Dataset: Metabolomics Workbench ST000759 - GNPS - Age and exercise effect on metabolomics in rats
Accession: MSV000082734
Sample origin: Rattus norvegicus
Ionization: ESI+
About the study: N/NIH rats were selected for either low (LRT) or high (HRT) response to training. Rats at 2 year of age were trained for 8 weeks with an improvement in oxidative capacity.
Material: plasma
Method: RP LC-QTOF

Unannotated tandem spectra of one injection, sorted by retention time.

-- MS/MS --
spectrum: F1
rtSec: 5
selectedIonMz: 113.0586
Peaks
53.004 = 6.4
56.964 = 41.4
58.061 = 6.7
67.062 = 14.4
69.043 = 69.4
71.011 = 100.0
71.043 = 14.8
71.064 = 7.4
84.991 = 16.2
85.073 = 68.9
95.056 = 25.7
96.054 = 17.2

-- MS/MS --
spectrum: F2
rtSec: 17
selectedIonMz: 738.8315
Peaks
89.056 = 42.7
133.080 = 95.8
177.104 = 53.8
221.128 = 15.7
239.137 = 16.0
283.163 = 25.4
327.187 = 25.2
371.210 = 29.1
415.234 = 24.3
459.259 = 20.6
503.281 = 16.4
547.309 = 15.0
721.704 = 16.7
721.887 = 27.5
727.375 = 40.2
728.788 = 19.1
730.135 = 26.1
730.393 = 100.0
730.633 = 23.6
731.990 = 16.7
732.188 = 25.9
733.049 = 57.4
733.391 = 40.7
734.386 = 54.1
734.639 = 57.9
734.889 = 41.5
735.396 = 30.2
735.596 = 46.8

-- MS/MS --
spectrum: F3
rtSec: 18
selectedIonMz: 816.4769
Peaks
89.061 = 8.1
133.086 = 18.5
177.111 = 11.7
221.138 = 3.9
239.148 = 4.5
283.174 = 7.0
327.200 = 8.7
344.227 = 3.9
371.226 = 8.2
415.253 = 8.4
432.275 = 5.0
459.279 = 7.0
476.302 = 5.5
503.303 = 4.8
520.332 = 4.9
547.330 = 3.7
564.355 = 4.2
798.149 = 5.9
798.818 = 5.8
803.465 = 4.8
807.717 = 10.5
807.966 = 13.0
808.215 = 4.5
810.798 = 6.0
811.976 = 24.7
812.226 = 15.1
812.475 = 11.4
816.484 = 100.0

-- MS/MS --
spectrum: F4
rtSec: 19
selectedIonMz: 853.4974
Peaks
89.060 = 2.8
133.086 = 7.6
177.111 = 4.0
221.136 = 1.7
283.172 = 1.9
309.188 = 1.3
371.225 = 2.9
415.255 = 2.0
419.225 = 1.6
459.278 = 2.5
463.253 = 1.3
503.309 = 1.3
782.126 = 2.0
809.975 = 4.9
817.983 = 1.7
818.488 = 18.8
826.494 = 6.2
826.742 = 1.4
826.998 = 100.0
836.474 = 1.6
840.471 = 1.8
844.732 = 3.7
844.981 = 6.3
847.834 = 2.6
848.987 = 4.7
849.236 = 7.7
849.487 = 3.0
853.502 = 69.0

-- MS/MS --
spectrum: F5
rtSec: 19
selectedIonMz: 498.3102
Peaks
87.041 = 10.6
89.057 = 49.1
131.064 = 4.7
133.080 = 75.9
155.063 = 6.3
175.088 = 4.7
177.104 = 35.3
195.114 = 11.7
199.088 = 6.2
221.129 = 10.0
239.139 = 18.1
243.112 = 7.4
265.154 = 5.8
283.163 = 19.3
287.138 = 8.8
327.188 = 17.0
331.161 = 8.5
371.212 = 21.3
375.186 = 8.8
415.235 = 26.8
419.209 = 7.4
459.260 = 23.5
463.233 = 6.7
476.288 = 5.2
481.263 = 70.5
486.938 = 100.0
487.272 = 32.6
492.948 = 32.6

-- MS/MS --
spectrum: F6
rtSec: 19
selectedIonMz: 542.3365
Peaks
87.045 = 9.7
89.061 = 45.1
133.086 = 74.4
177.112 = 39.8
195.122 = 11.0
221.138 = 11.9
239.148 = 16.5
283.175 = 18.9
287.149 = 7.2
327.201 = 20.8
331.175 = 7.3
371.228 = 22.3
375.200 = 8.2
415.255 = 25.2
419.226 = 8.2
459.279 = 23.4
463.253 = 7.9
476.306 = 7.5
503.305 = 19.9
507.281 = 7.2
520.335 = 8.1
525.308 = 45.8
525.643 = 18.4
530.984 = 84.5
531.318 = 44.4
536.660 = 97.4
536.994 = 56.1
542.335 = 100.0

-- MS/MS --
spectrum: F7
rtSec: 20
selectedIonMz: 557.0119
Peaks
87.045 = 7.2
89.061 = 34.8
133.086 = 60.5
177.112 = 31.6
195.122 = 6.2
221.138 = 9.8
239.148 = 12.4
283.175 = 15.0
287.148 = 5.5
327.200 = 17.1
331.174 = 5.5
371.228 = 18.6
375.202 = 6.6
415.253 = 19.7
419.229 = 6.7
459.279 = 20.2
463.251 = 6.2
503.305 = 16.0
507.280 = 6.0
520.332 = 6.1
539.984 = 35.6
540.320 = 7.7
545.660 = 78.1
545.993 = 22.9
547.329 = 11.5
551.335 = 99.5
551.669 = 31.8
557.010 = 100.0

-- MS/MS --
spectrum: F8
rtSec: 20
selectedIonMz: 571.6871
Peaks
87.045 = 7.7
89.061 = 35.7
133.086 = 61.8
177.112 = 34.4
195.122 = 6.7
221.137 = 9.8
239.149 = 11.8
265.164 = 6.0
283.175 = 14.8
327.201 = 17.4
371.226 = 18.4
375.201 = 7.9
415.253 = 19.7
419.228 = 6.8
459.279 = 19.4
463.251 = 6.3
476.306 = 6.0
503.305 = 17.8
520.334 = 7.0
547.332 = 13.3
554.659 = 28.4
554.994 = 14.1
560.335 = 70.4
560.669 = 35.4
564.357 = 8.4
566.010 = 90.1
566.345 = 54.4
571.686 = 100.0

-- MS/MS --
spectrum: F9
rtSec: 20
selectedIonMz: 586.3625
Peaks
87.045 = 6.3
89.061 = 29.2
133.086 = 51.3
177.112 = 27.2
195.122 = 5.2
221.138 = 9.3
239.148 = 8.8
283.175 = 11.9
327.201 = 14.2
371.227 = 14.3
375.201 = 5.2
415.253 = 16.8
419.225 = 5.5
459.278 = 16.9
463.254 = 5.6
503.307 = 13.2
507.279 = 5.5
520.333 = 6.0
547.331 = 10.5
551.304 = 4.9
564.357 = 6.4
569.334 = 22.7
569.669 = 8.4
575.010 = 57.4
575.345 = 30.1
580.686 = 82.1
581.020 = 41.2
586.361 = 100.0

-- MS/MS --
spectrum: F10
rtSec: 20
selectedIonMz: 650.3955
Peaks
87.045 = 2.6
89.061 = 12.5
133.086 = 24.8
155.070 = 2.5
177.111 = 13.6
195.122 = 4.5
199.096 = 2.7
221.138 = 3.9
239.148 = 7.4
243.122 = 4.1
283.175 = 7.6
287.148 = 5.3
327.201 = 6.9
331.174 = 5.5
371.227 = 6.8
375.201 = 5.8
415.254 = 5.7
419.227 = 4.7
459.277 = 4.7
463.253 = 3.9
503.304 = 3.0
589.339 = 3.1
611.354 = 3.7
633.368 = 59.2
641.881 = 97.8
642.381 = 3.5
648.323 = 2.5
650.393 = 100.0

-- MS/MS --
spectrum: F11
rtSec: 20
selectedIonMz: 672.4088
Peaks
89.060 = 9.6
133.086 = 19.1
155.070 = 2.0
177.112 = 10.8
195.123 = 3.1
199.096 = 2.0
221.137 = 3.2
239.149 = 5.6
243.123 = 2.8
283.175 = 6.8
287.149 = 4.0
327.200 = 5.8
331.175 = 4.6
371.226 = 5.4
375.200 = 5.1
415.253 = 5.0
419.226 = 3.8
459.277 = 4.1
463.252 = 3.4
503.306 = 2.4
507.280 = 2.6
611.354 = 2.3
633.365 = 2.7
655.381 = 44.7
663.894 = 87.0
664.394 = 4.0
670.264 = 2.3
672.406 = 100.0

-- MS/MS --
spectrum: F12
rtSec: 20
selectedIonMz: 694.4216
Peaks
89.060 = 5.5
133.085 = 10.7
177.112 = 6.4
195.122 = 1.5
199.097 = 1.1
221.138 = 1.9
239.149 = 2.8
243.122 = 1.3
265.164 = 1.1
283.175 = 3.7
287.147 = 2.1
327.200 = 3.3
331.175 = 2.4
371.228 = 2.9
375.203 = 2.6
415.254 = 2.5
419.226 = 2.3
459.281 = 2.5
463.254 = 2.0
503.305 = 1.5
507.279 = 1.4
551.311 = 1.2
655.381 = 1.6
677.393 = 25.4
685.907 = 64.5
686.412 = 1.4
692.203 = 1.9
694.416 = 100.0

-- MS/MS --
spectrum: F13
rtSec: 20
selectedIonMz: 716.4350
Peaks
89.061 = 7.0
133.086 = 15.3
177.112 = 9.0
221.137 = 3.1
239.148 = 3.6
243.121 = 2.0
283.174 = 4.4
287.148 = 2.7
327.201 = 4.1
331.177 = 2.9
371.229 = 4.2
375.201 = 2.9
415.252 = 3.6
419.224 = 2.9
459.279 = 2.9
463.251 = 2.9
503.306 = 2.1
507.277 = 2.3
551.309 = 1.8
564.355 = 2.0
677.392 = 1.7
685.903 = 1.8
699.404 = 33.0
707.919 = 100.0
708.421 = 3.9
714.065 = 4.9

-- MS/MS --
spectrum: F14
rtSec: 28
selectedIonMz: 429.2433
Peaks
105.069 = 3.2
166.950 = 4.8
302.985 = 4.8
306.992 = 5.7
327.146 = 5.4
341.164 = 5.1
346.085 = 3.4
346.937 = 3.4
347.098 = 7.6
356.250 = 9.6
358.271 = 21.0
368.928 = 5.3
368.999 = 100.0
369.190 = 5.8
369.209 = 8.7
376.287 = 8.8
390.981 = 6.8
393.229 = 3.7
411.226 = 8.4
412.174 = 21.5

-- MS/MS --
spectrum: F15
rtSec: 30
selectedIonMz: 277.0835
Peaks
67.059 = 1.9
81.073 = 1.3
93.070 = 2.1
98.976 = 14.4
112.899 = 1.6
121.098 = 1.4
127.082 = 0.9
149.023 = 2.5
156.928 = 4.6
157.016 = 17.4
161.100 = 1.0
179.148 = 1.0
194.039 = 4.8
203.104 = 1.1
213.161 = 0.7
217.024 = 3.0
217.043 = 2.9
217.071 = 2.8
217.083 = 1.1
217.119 = 0.7
221.110 = 1.1
235.174 = 8.1
241.211 = 1.2
259.134 = 2.0
259.177 = 0.8
259.197 = 1.8
260.136 = 1.2
277.084 = 100.0

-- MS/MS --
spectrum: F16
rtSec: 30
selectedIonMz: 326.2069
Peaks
59.053 = 1.9
88.114 = 14.1
89.117 = 0.9
91.031 = 1.1
102.128 = 2.0
117.089 = 1.6
119.092 = 1.0
165.092 = 1.5
181.017 = 0.6
181.093 = 1.2
183.105 = 0.9
203.175 = 0.6
210.123 = 1.0
225.084 = 0.7
234.159 = 1.0
237.085 = 1.8
249.131 = 1.1
266.116 = 1.1
266.131 = 0.7
266.150 = 4.3
273.177 = 3.4
291.180 = 1.2
291.198 = 5.2
309.144 = 4.0
309.165 = 2.7
309.199 = 2.0
309.228 = 13.0
326.210 = 100.0

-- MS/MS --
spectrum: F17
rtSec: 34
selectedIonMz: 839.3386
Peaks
425.135 = 29.2
453.166 = 100.0
839.337 = 14.3

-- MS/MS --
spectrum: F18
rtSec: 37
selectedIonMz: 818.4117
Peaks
105.070 = 1.6
119.085 = 10.6
135.080 = 2.3
267.122 = 2.4
281.137 = 5.4
295.118 = 1.5
387.178 = 27.1
397.198 = 1.5
404.204 = 15.1
415.210 = 100.0
432.235 = 52.1
818.404 = 41.2

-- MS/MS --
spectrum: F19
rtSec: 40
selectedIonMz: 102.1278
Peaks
53.003 = 0.7
57.072 = 1.2
58.068 = 2.3
60.047 = 61.0
60.084 = 26.2
74.100 = 0.6
84.086 = 0.7
102.129 = 100.0

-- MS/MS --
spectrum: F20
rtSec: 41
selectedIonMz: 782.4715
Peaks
89.061 = 1.2
131.068 = 0.9
133.085 = 3.5
177.107 = 2.4
184.072 = 1.3
195.118 = 1.0
201.112 = 0.9
327.206 = 0.9
368.229 = 1.0
368.277 = 2.5
371.223 = 2.0
375.197 = 1.3
415.250 = 1.4
437.198 = 0.8
438.196 = 1.5
453.149 = 0.8
453.169 = 1.2
454.164 = 2.8
463.239 = 0.8
503.287 = 1.5
551.302 = 0.9
675.381 = 1.0
720.758 = 0.8
743.426 = 1.8
765.440 = 9.1
765.491 = 1.7
773.956 = 28.1
782.467 = 100.0

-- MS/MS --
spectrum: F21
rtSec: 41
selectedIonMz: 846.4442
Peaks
119.085 = 9.1
135.080 = 2.0
281.136 = 5.3
397.198 = 1.6
415.209 = 100.0
432.235 = 56.0
846.435 = 41.0

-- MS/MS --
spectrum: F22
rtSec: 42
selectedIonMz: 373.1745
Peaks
59.063 = 92.7
59.086 = 1.6
83.091 = 1.2
88.118 = 3.0
102.129 = 1.7
145.101 = 1.0
214.958 = 3.1
291.138 = 2.9
320.267 = 1.5
355.133 = 3.2
355.259 = 7.6
356.110 = 6.4
373.179 = 100.0

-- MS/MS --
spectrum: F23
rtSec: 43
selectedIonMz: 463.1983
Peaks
59.064 = 15.3
119.087 = 4.6
120.091 = 6.0
136.080 = 2.6
255.058 = 1.6
325.200 = 2.7
340.970 = 1.9
342.991 = 3.3
359.219 = 2.7
364.312 = 1.9
365.207 = 4.3
380.198 = 7.0
380.945 = 5.1
381.182 = 2.0
403.169 = 2.5
403.241 = 2.5
417.218 = 6.8
417.239 = 2.6
418.222 = 8.9
418.976 = 2.1
427.183 = 2.1
430.088 = 4.0
445.278 = 3.0
445.329 = 5.2
446.112 = 2.6
446.203 = 2.6
446.328 = 2.1
463.200 = 100.0

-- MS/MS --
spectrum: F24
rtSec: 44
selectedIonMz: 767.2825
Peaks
133.086 = 1.4
283.178 = 1.2
353.066 = 1.0
353.082 = 1.9
353.236 = 1.9
371.235 = 1.3
437.201 = 2.4
453.167 = 100.0
455.177 = 1.0
705.040 = 2.4
707.213 = 1.2
707.257 = 1.5
750.463 = 1.0
761.824 = 2.1
767.279 = 10.4

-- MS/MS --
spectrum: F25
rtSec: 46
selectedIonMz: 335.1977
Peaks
59.063 = 5.7
88.076 = 1.8
88.120 = 1.0
114.893 = 0.9
132.100 = 0.7
149.023 = 16.1
150.064 = 0.8
154.998 = 1.6
167.112 = 0.8
205.087 = 1.3
206.022 = 1.2
209.137 = 2.2
219.152 = 1.3
230.914 = 1.3
243.247 = 8.2
251.157 = 1.3
252.107 = 1.4
256.967 = 3.6
275.167 = 2.5
287.276 = 5.7
300.197 = 1.5
317.254 = 1.1
317.277 = 1.1
318.121 = 1.9
318.185 = 1.3
318.249 = 2.7
318.268 = 1.5
335.197 = 100.0

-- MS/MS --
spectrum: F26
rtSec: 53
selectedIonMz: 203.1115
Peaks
58.065 = 2.3
60.053 = 1.6
76.037 = 1.7
82.999 = 80.5
101.008 = 67.8
102.091 = 3.0
102.127 = 4.1
105.068 = 1.0
120.963 = 3.3
133.098 = 2.3
141.071 = 6.0
143.021 = 8.1
143.054 = 100.0
146.072 = 4.8
161.066 = 3.8
161.094 = 17.8
175.116 = 2.7
186.187 = 4.1
203.108 = 55.7

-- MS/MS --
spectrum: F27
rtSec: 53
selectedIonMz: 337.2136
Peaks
59.065 = 22.6
84.081 = 15.1
95.088 = 6.4
125.035 = 7.4
126.096 = 11.1
165.053 = 17.0
216.948 = 72.2
216.972 = 9.7
221.107 = 9.8
221.116 = 22.1
236.130 = 10.1
238.152 = 15.3
251.168 = 15.7
253.165 = 31.5
254.113 = 15.8
254.143 = 15.8
254.150 = 31.6
256.957 = 10.6
277.173 = 11.0
279.096 = 100.0
295.105 = 5.7
295.192 = 17.0
295.202 = 5.7
305.202 = 28.8
319.183 = 17.7
319.191 = 29.5

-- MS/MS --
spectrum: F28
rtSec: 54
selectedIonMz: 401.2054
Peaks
59.063 = 69.6
59.088 = 1.0
88.114 = 6.9
194.931 = 1.1
239.134 = 2.0
240.136 = 2.4
296.952 = 1.8
296.967 = 2.2
340.950 = 4.0
340.966 = 3.3
341.092 = 8.7
341.126 = 0.9
341.202 = 2.3
401.207 = 100.0

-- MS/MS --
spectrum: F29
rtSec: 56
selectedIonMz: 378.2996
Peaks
60.083 = 3.0
88.116 = 3.8
98.973 = 2.1
100.113 = 3.4
101.109 = 1.3
102.128 = 100.0
201.038 = 3.9
213.953 = 2.5
214.949 = 1.9
256.962 = 26.8
256.987 = 3.4
257.968 = 18.1
279.081 = 4.3
279.094 = 12.4
295.160 = 2.2
295.176 = 2.2
297.018 = 2.2
317.019 = 3.0
318.000 = 3.0
318.030 = 6.2
318.169 = 5.7
333.201 = 3.1
336.155 = 3.1
343.221 = 2.4
360.195 = 2.4
378.300 = 70.1

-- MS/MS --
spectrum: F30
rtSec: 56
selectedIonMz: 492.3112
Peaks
57.076 = 0.8
59.059 = 0.5
59.064 = 3.1
88.110 = 1.0
88.114 = 1.5
88.119 = 1.7
102.130 = 7.2
104.109 = 6.1
184.072 = 19.7
230.243 = 0.5
251.040 = 3.7
307.111 = 13.2
346.015 = 3.2
363.173 = 28.5
366.145 = 0.7
372.206 = 0.7
419.235 = 13.8
439.321 = 6.0
457.290 = 2.3
457.319 = 3.4
474.290 = 12.6
475.295 = 28.6
475.325 = 2.3
492.308 = 100.0

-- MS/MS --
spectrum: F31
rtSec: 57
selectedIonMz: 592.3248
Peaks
88.112 = 18.0
89.063 = 1.1
184.071 = 2.2
257.254 = 0.9
312.120 = 1.0
315.136 = 0.5
327.202 = 1.1
365.139 = 5.9
371.167 = 2.6
409.150 = 2.4
429.180 = 6.1
495.386 = 7.9
512.413 = 15.2
532.212 = 2.7
562.057 = 1.4
575.378 = 2.1
592.321 = 100.0

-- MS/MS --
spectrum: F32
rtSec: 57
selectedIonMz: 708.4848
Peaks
89.058 = 1.3
133.085 = 2.1
177.113 = 4.0
184.072 = 1.4
230.245 = 0.6
235.136 = 0.6
259.196 = 1.7
277.214 = 2.6
321.237 = 2.8
365.135 = 17.1
366.140 = 16.2
453.320 = 0.8
579.332 = 2.6
617.180 = 1.3
648.271 = 0.7
648.350 = 2.3
672.297 = 0.7
691.455 = 9.8
691.479 = 2.6
708.485 = 100.0

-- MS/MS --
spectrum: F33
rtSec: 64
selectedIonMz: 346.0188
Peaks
98.984 = 14.5
115.124 = 4.7
152.989 = 5.0
168.012 = 2.4
170.061 = 2.4
172.988 = 2.4
174.992 = 5.3
176.988 = 3.8
180.010 = 2.4
194.025 = 3.3
196.039 = 3.3
198.018 = 2.3
212.033 = 2.9
214.053 = 4.7
240.034 = 3.4
242.015 = 2.9
250.998 = 2.6
252.995 = 8.7
256.022 = 2.6
258.038 = 4.2
284.019 = 9.8
286.167 = 3.8
302.027 = 20.6
328.017 = 2.8
329.007 = 31.3
329.088 = 2.6
329.179 = 2.6
346.020 = 100.0

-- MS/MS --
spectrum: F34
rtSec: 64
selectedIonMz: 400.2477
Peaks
74.100 = 2.2
88.076 = 3.0
88.085 = 1.3
88.113 = 100.0
100.114 = 1.6
102.127 = 1.1
165.085 = 1.6
199.071 = 2.2
271.151 = 12.1
275.285 = 1.0
300.156 = 3.2
300.167 = 2.2
318.115 = 2.7
339.971 = 6.8
355.106 = 2.4
365.281 = 1.8
383.255 = 1.9
383.270 = 1.2
383.288 = 8.5
400.248 = 69.7

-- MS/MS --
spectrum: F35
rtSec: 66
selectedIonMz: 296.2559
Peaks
57.072 = 3.6
121.028 = 3.1
149.023 = 100.0
205.085 = 14.1
223.094 = 1.6
279.158 = 27.0
296.256 = 5.6

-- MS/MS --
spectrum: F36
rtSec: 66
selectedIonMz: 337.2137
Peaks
59.063 = 100.0
84.080 = 1.6
173.080 = 1.4
194.095 = 2.0
201.046 = 1.5
216.947 = 10.3
216.994 = 4.7
236.135 = 1.6
238.151 = 2.2
254.133 = 1.7
277.169 = 1.8
277.229 = 1.2
279.090 = 12.4
284.160 = 1.2
320.287 = 1.3
337.211 = 93.9

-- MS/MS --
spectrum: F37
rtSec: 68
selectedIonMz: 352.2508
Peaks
74.097 = 100.0
74.109 = 14.0
84.081 = 4.1
88.110 = 7.2
95.089 = 5.0
100.113 = 5.1
123.113 = 5.7
126.101 = 4.3
127.084 = 14.4
150.068 = 3.1
155.081 = 4.8
180.103 = 6.9
196.140 = 3.6
232.920 = 7.8
251.108 = 4.0
268.138 = 4.2
269.140 = 2.1
269.159 = 2.1
274.940 = 4.2
279.083 = 2.1
279.096 = 10.7
279.157 = 16.0
291.962 = 4.4
292.167 = 8.7
310.178 = 4.5
335.207 = 7.0
335.284 = 17.5
335.311 = 7.0

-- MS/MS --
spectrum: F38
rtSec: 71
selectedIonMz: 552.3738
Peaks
104.108 = 3.8
184.074 = 12.9
240.101 = 1.1
274.275 = 3.2
344.209 = 1.5
417.239 = 1.1
476.311 = 6.8
479.177 = 1.3
492.726 = 1.2
493.284 = 2.0
494.322 = 100.0
527.263 = 1.3
552.376 = 17.9

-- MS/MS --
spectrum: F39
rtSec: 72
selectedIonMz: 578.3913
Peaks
104.108 = 1.9
184.073 = 19.5
502.326 = 5.8
520.338 = 100.0
578.391 = 16.3

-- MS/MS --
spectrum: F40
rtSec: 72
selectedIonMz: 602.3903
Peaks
104.107 = 1.8
184.073 = 13.2
526.327 = 6.3
544.338 = 100.0
602.389 = 16.8

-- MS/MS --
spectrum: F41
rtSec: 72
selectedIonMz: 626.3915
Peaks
104.108 = 1.9
184.072 = 11.5
550.327 = 5.2
566.311 = 1.7
568.338 = 100.0
626.390 = 12.1

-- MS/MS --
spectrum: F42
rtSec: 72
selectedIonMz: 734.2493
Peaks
184.071 = 1.7
525.191 = 1.4
557.148 = 1.3
557.169 = 1.1
616.174 = 100.0
638.154 = 1.1
674.224 = 26.1
734.250 = 13.5

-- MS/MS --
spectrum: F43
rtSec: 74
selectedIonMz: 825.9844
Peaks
104.107 = 8.1
133.088 = 2.6
309.273 = 3.0
483.249 = 24.2
503.183 = 1.3
507.249 = 26.7
520.334 = 7.4
531.258 = 2.6
542.317 = 97.1
543.317 = 4.0
544.325 = 4.0
558.292 = 1.0
566.275 = 1.3
566.320 = 100.0
567.318 = 4.7
582.273 = 1.4
582.301 = 3.4
590.312 = 23.5
590.357 = 3.4
647.419 = 2.9
722.283 = 2.3
766.229 = 3.9
814.460 = 2.4
820.188 = 2.4
825.984 = 71.3

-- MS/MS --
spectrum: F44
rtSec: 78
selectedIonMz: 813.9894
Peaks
104.107 = 3.1
483.248 = 25.0
507.248 = 12.6
520.341 = 2.9
542.320 = 100.0
543.329 = 1.3
544.339 = 2.3
558.289 = 2.2
566.321 = 51.9
567.321 = 1.3
582.296 = 2.0
813.983 = 48.0

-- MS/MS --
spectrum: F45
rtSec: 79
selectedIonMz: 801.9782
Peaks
104.106 = 2.2
459.254 = 2.0
483.246 = 28.2
507.238 = 1.3
518.323 = 6.6
520.336 = 4.8
542.320 = 100.0
543.323 = 1.6
544.341 = 4.7
558.287 = 1.5
566.316 = 5.4
637.161 = 1.2
740.277 = 3.0
742.261 = 3.7
801.979 = 33.3

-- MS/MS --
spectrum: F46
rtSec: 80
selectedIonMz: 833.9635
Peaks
104.108 = 15.8
483.243 = 22.0
484.261 = 9.1
499.219 = 6.9
507.252 = 17.9
520.321 = 3.1
520.336 = 4.7
523.212 = 6.3
523.239 = 3.2
526.335 = 4.2
542.317 = 44.8
558.293 = 52.4
566.315 = 43.8
566.339 = 9.9
567.332 = 3.3
582.290 = 83.0
582.328 = 5.6
583.275 = 4.4
606.278 = 2.3
606.313 = 4.5
627.248 = 3.5
773.357 = 2.6
774.176 = 6.7
774.244 = 11.2
802.971 = 2.6
803.967 = 2.6
803.985 = 3.9
833.966 = 100.0

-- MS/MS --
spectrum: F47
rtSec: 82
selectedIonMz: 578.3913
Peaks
104.107 = 2.4
184.073 = 11.3
502.327 = 7.3
520.338 = 100.0
578.391 = 15.1

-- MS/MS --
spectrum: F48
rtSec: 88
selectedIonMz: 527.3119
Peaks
104.109 = 5.6
133.085 = 1.6
184.073 = 12.9
239.087 = 2.0
312.115 = 3.2
328.200 = 1.3
382.199 = 1.7
386.278 = 1.4
424.263 = 2.3
438.255 = 1.5
440.275 = 1.5
452.265 = 2.1
459.250 = 1.8
467.137 = 3.7
467.168 = 1.8
467.273 = 2.5
468.280 = 4.3
478.335 = 1.9
483.171 = 4.0
494.322 = 2.2
502.329 = 2.6
509.205 = 1.6
509.297 = 1.6
510.318 = 19.9
510.384 = 1.6
518.317 = 4.6
519.324 = 4.6
527.316 = 100.0

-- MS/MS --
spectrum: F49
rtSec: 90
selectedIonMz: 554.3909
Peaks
104.107 = 2.5
184.073 = 18.1
478.327 = 7.6
496.337 = 100.0
554.390 = 13.8

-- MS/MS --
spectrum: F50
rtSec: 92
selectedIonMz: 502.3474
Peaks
89.061 = 0.7
104.108 = 2.8
121.066 = 0.8
131.008 = 0.7
133.085 = 0.8
161.018 = 1.9
165.092 = 0.8
177.116 = 0.7
209.116 = 1.1
247.209 = 1.3
271.158 = 0.7
291.230 = 1.6
313.271 = 3.6
319.283 = 1.4
359.207 = 2.7
399.244 = 3.2
405.362 = 0.8
443.273 = 30.4
485.347 = 10.3
500.711 = 0.5
502.348 = 100.0

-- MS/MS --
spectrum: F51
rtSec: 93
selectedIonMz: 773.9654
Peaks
104.108 = 4.6
459.243 = 15.8
475.185 = 2.7
475.215 = 3.2
475.230 = 5.0
502.330 = 5.2
518.319 = 38.5
519.318 = 1.2
534.293 = 100.0
594.332 = 1.3
611.153 = 7.7
611.183 = 4.2
616.315 = 1.7
668.260 = 1.8
671.181 = 11.4
714.275 = 5.1
714.354 = 1.4
773.968 = 20.2
